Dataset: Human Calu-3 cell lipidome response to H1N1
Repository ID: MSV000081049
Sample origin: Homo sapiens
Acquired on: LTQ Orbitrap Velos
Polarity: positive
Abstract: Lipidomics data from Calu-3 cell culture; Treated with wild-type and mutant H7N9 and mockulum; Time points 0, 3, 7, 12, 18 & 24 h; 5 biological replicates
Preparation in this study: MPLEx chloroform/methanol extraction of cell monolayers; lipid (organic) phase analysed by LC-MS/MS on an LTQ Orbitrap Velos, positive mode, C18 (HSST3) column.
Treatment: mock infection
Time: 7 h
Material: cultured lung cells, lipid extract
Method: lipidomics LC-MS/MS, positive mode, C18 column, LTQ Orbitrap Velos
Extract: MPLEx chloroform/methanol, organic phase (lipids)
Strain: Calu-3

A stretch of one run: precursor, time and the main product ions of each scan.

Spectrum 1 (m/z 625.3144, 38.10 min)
569.2946 | 100; 436.2501 | 53; 568.3273 | 39; 435.3046 | 28; 513.3430 | 23; 336.2760 | 22; 339.1940 | 17; 419.4144 | 14; 437.4855 | 14; 341.2764 | 14; 434.1152 | 13; 239.9339 | 12; 616.7889 | 12; 571.3523 | 11; 373.1104 | 10; 600.6000 | 9; 353.2941 | 8; 267.1828 | 8; 159.1263 | 7; 511.3645 | 7; 338.1857 | 7; 379.1721 | 7

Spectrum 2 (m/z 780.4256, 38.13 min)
721.5029 | 100; 749.7362 | 51; 762.5038 | 21; 719.6417 | 19; 757.0431 | 16; 434.9380 | 14; 720.2965 | 13; 612.6853 | 9; 629.0657 | 6; 184.1307 | 5

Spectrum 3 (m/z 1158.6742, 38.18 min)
1102.4242 | 100; 1034.6473 | 57; 1076.4144 | 28; 1103.4066 | 12; 1141.4143 | 11; 835.2126 | 10; 847.4257 | 10; 685.3998 | 9; 484.5317 | 7; 784.1643 | 6; 763.3420 | 6; 879.4069 | 5; 582.1436 | 3

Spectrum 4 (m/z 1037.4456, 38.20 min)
1020.5624 | 100; 739.3055 | 84; 643.5329 | 73; 981.4014 | 73; 801.3768 | 59; 977.2271 | 55; 770.1425 | 51; 639.4564 | 48; 649.5145 | 46; 521.4004 | 46; 982.3862 | 45; 753.5477 | 43; 416.1383 | 42; 938.9303 | 39; 716.2081 | 36; 691.3145 | 36; 669.4417 | 35; 498.9429 | 32; 685.5739 | 27; 662.1906 | 22; 516.1023 | 20; 539.6203 | 14

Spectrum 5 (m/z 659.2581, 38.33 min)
321.2170 | 100; 265.2326 | 33; 642.4818 | 29; 377.3705 | 26; 603.5587 | 23; 641.5606 | 17; 585.4501 | 17; 303.3659 | 16; 247.2235 | 11; 475.4701 | 10; 184.0455 | 8; 241.2412 | 8; 384.1579 | 7; 221.1249 | 7; 460.2912 | 6; 261.3179 | 6; 279.2966 | 6; 595.5214 | 5; 227.2585 | 5; 412.2679 | 5; 145.0190 | 5; 375.4188 | 5

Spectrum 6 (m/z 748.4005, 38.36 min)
184.0175 | 100; 729.4554 | 13; 607.5316 | 11; 185.0117 | 9; 621.4750 | 8; 561.4402 | 6; 705.3280 | 6; 437.3183 | 4; 687.2811 | 4; 420.0986 | 4; 429.4037 | 4; 197.0897 | 4; 730.5948 | 4; 671.8927 | 3

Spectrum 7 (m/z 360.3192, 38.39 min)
305.0536 | 100; 360.3224 | 36; 279.0879 | 13; 318.1173 | 8; 165.0699 | 8; 223.0522 | 7; 146.9350 | 7; 331.0855 | 7; 241.1701 | 4; 247.2682 | 3; 159.0475 | 3

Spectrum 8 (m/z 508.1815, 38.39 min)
453.0677 | 100; 222.9703 | 13; 279.0864 | 8; 397.0869 | 4

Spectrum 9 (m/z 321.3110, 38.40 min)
321.3109 | 100; 303.3008 | 19; 97.1001 | 12; 95.0844 | 10; 109.0999 | 9; 111.1155 | 8; 123.1154 | 7; 135.1151 | 6; 149.1304 | 5; 121.0996 | 4; 223.0486 | 4; 137.1306 | 3; 125.1310 | 3; 111.0791 | 3; 163.1461 | 3; 151.1462 | 2; 97.0636 | 2; 177.1611 | 2; 147.0186 | 2; 107.0843 | 2; 191.1767 | 2; 125.0947 | 1

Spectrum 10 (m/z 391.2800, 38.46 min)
335.1393 | 100; 374.2154 | 99; 345.4087 | 66; 386.9672 | 60; 265.1407 | 58; 146.9440 | 51; 341.4054 | 42; 277.1443 | 35; 275.0557 | 33; 331.8594 | 31; 125.0512 | 22; 279.3205 | 13; 354.4243 | 12; 296.7099 | 8; 78.0568 | 6

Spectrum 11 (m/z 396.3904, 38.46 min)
223.0487 | 100; 241.0590 | 34; 159.0783 | 13; 175.0128 | 6; 205.0382 | 6; 239.0432 | 4; 143.0835 | 4; 147.0186 | 4; 141.0680 | 4; 195.0544 | 3

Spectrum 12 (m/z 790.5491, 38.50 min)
605.6061 | 100; 772.5115 | 44; 731.5100 | 41; 572.4072 | 34; 730.6814 | 33; 184.0359 | 25; 461.3767 | 24; 650.1871 | 21; 773.4984 | 18; 649.4934 | 14; 588.5964 | 14; 591.3865 | 14; 437.2888 | 13; 712.6127 | 12; 485.5735 | 11; 594.6790 | 11; 583.1213 | 11; 717.5068 | 11; 734.3438 | 11; 370.3384 | 10; 698.6860 | 10; 759.6117 | 9
